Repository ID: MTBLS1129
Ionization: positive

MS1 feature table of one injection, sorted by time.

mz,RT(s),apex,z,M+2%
149.931,635,1.0e4,-,-
229.142,635,9.2e3,-,-
326.875,635,6.7e3,1,-
218.151,635,5.9e3,-,-
254.141,635,4.7e3,-,-
907.769,635,3.1e3,1,25
669.417,635,2.3e4,1,-
106.059,635,2.2e4,-,-
361.233,635,1.9e4,-,-
359.239,635,1.3e4,1,-
121.966,635,1.2e4,-,-
713.443,635,1.0e4,1,-
185.113,635,7.3e3,-,-
301.076,635,6.3e3,1,-
123.964,635,5.5e3,-,-
254.138,635,4.9e3,-,-
447.905,635,4.6e3,-,-
204.123,635,4.1e3,-,-
881.753,635,3.9e3,1,-
177.113,635,3.7e3,-,-
191.129,635,3.6e3,-,-
337.104,635,3.5e3,1,-
243.941,635,3.1e3,-,-
561.411,635,3.0e3,-,-
62.930,635,2.8e3,-,-
125.084,635,2.2e4,-,-
217.104,635,1.3e4,-,-
148.087,635,1.0e4,-,-
532.384,635,6.9e3,1,-
189.114,635,6.5e3,-,-
463.217,635,5.3e3,-,-
162.102,635,4.3e3,-,-
207.123,635,4.1e3,-,-
175.095,635,3.2e3,-,-
577.415,635,2.9e3,-,-
872.543,636,2.2e4,-,-
666.481,636,1.3e4,-,-
481.264,636,6.3e3,-,-
213.116,636,4.6e3,-,-
721.474,636,1.9e4,-,-
802.537,636,1.4e4,-,-
723.490,636,1.2e4,-,-
856.574,636,1.2e4,-,-
309.088,636,1.2e4,-,-
818.592,636,1.2e4,-,-
896.534,636,9.3e3,-,-
894.543,636,9.1e3,-,-
344.301,636,7.6e3,-,-
854.562,636,7.4e3,-,-
494.810,636,2.3e4,-,-
750.046,636,1.7e4,-,-
844.536,636,1.6e4,-,-
777.548,636,1.6e4,2,-
385.902,636,1.5e4,-,-
403.777,636,1.4e4,-,-
751.047,636,1.4e4,-,-
257.939,636,1.2e4,-,-
416.779,636,1.2e4,-,-
764.059,636,1.2e4,-,-
868.531,636,1.2e4,-,-
216.950,636,9.9e3,-,-
859.611,636,7.3e3,-,-
723.504,636,6.3e3,-,-
771.057,636,5.5e3,-,-
866.507,636,4.8e3,-,-
402.762,636,4.8e3,-,-
972.474,636,4.0e3,-,-
426.319,636,2.5e4,2,-
321.210,636,2.2e4,-,-
689.559,636,2.0e4,1,-
464.747,636,1.9e4,-,-
405.786,636,1.8e4,-,-
381.740,636,1.6e4,2,-
394.750,636,1.6e4,2,-
404.784,636,1.5e4,2,-
391.273,636,1.4e4,-,-
763.602,636,1.4e4,-,-
792.064,636,1.3e4,-,-
476.749,636,1.3e4,-,-
797.512,636,1.3e4,-,-
743.589,636,1.2e4,-,-
143.981,636,1.2e4,-,-
577.515,636,1.2e4,-,-
702.549,636,1.2e4,-,-
472.732,636,1.0e4,-,-
490.809,636,1.0e4,-,-
423.769,636,1.0e4,2,-
383.788,636,1.0e4,2,-
331.845,636,1.0e4,-,-
735.586,636,1.0e4,-,-
336.221,636,9.8e3,-,-
824.650,636,9.5e3,-,-
343.788,636,8.2e3,-,-
450.732,636,8.0e3,-,-
797.622,636,7.7e3,-,-
763.050,636,7.4e3,-,-
749.528,636,7.0e3,-,-
422.759,636,6.8e3,-,-
360.850,636,6.7e3,-,-
860.613,636,6.6e3,-,-
